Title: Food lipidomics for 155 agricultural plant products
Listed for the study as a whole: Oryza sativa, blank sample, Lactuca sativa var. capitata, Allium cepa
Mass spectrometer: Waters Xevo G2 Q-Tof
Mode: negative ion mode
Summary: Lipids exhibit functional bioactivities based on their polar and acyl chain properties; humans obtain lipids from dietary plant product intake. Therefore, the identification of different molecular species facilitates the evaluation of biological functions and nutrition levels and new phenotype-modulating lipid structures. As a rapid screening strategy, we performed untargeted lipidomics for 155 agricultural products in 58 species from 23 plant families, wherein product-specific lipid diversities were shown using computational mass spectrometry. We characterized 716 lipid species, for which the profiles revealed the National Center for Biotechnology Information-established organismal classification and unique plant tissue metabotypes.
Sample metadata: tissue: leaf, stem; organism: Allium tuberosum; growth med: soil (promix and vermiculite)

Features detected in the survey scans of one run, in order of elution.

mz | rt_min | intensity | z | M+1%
101.932 | 6.95 | 2.2e2 | - | -
693.437 | 6.96 | 3.4e2 | - | -
123.057 | 6.96 | 2.4e2 | - | -
865.633 | 6.96 | 3.1e2 | - | -
148.050 | 6.96 | 2.0e2 | - | -
937.517 | 6.96 | 4.8e2 | - | -
939.532 | 6.96 | 2.3e2 | - | -
825.658 | 6.97 | 3.0e2 | - | -
1544.947 | 6.97 | 2.2e2 | - | -
871.621 | 6.99 | 5.8e2 | - | -
600.545 | 6.99 | 3.1e2 | - | -
951.502 | 6.99 | 2.6e2 | 1 | 65
159.064 | 6.99 | 3.9e2 | - | -
1467.946 | 6.99 | 2.9e2 | - | -
872.650 | 6.99 | 2.1e2 | - | -
599.541 | 7.00 | 7.9e2 | - | -
109.042 | 7.00 | 7.5e2 | - | -
142.883 | 7.00 | 2.9e2 | - | -
159.974 | 7.00 | 2.8e2 | - | -
693.452 | 7.00 | 2.8e2 | - | -
697.478 | 7.00 | 5.1e2 | - | -
864.610 | 7.00 | 3.4e2 | - | -
199.809 | 7.00 | 3.1e2 | - | -
187.942 | 7.00 | 2.3e2 | - | -
201.959 | 7.00 | 2.0e2 | - | -
691.442 | 7.01 | 4.6e2 | - | -
588.515 | 7.01 | 2.9e2 | - | -
124.051 | 7.01 | 2.7e2 | - | -
106.044 | 7.02 | 2.7e2 | - | -
322.714 | 7.02 | 3.4e2 | - | -
808.652 | 7.02 | 3.1e2 | - | -
199.803 | 7.03 | 6.2e2 | - | -
842.599 | 7.03 | 4.8e2 | 1 | 77
101.935 | 7.03 | 3.7e2 | - | -
670.454 | 7.03 | 2.7e2 | - | -
775.520 | 7.04 | 6.6e2 | - | -
713.504 | 7.04 | 3.2e2 | - | -
618.542 | 7.04 | 3.0e2 | - | -
678.526 | 7.04 | 3.0e2 | - | -
1450.953 | 7.05 | 3.2e2 | - | -
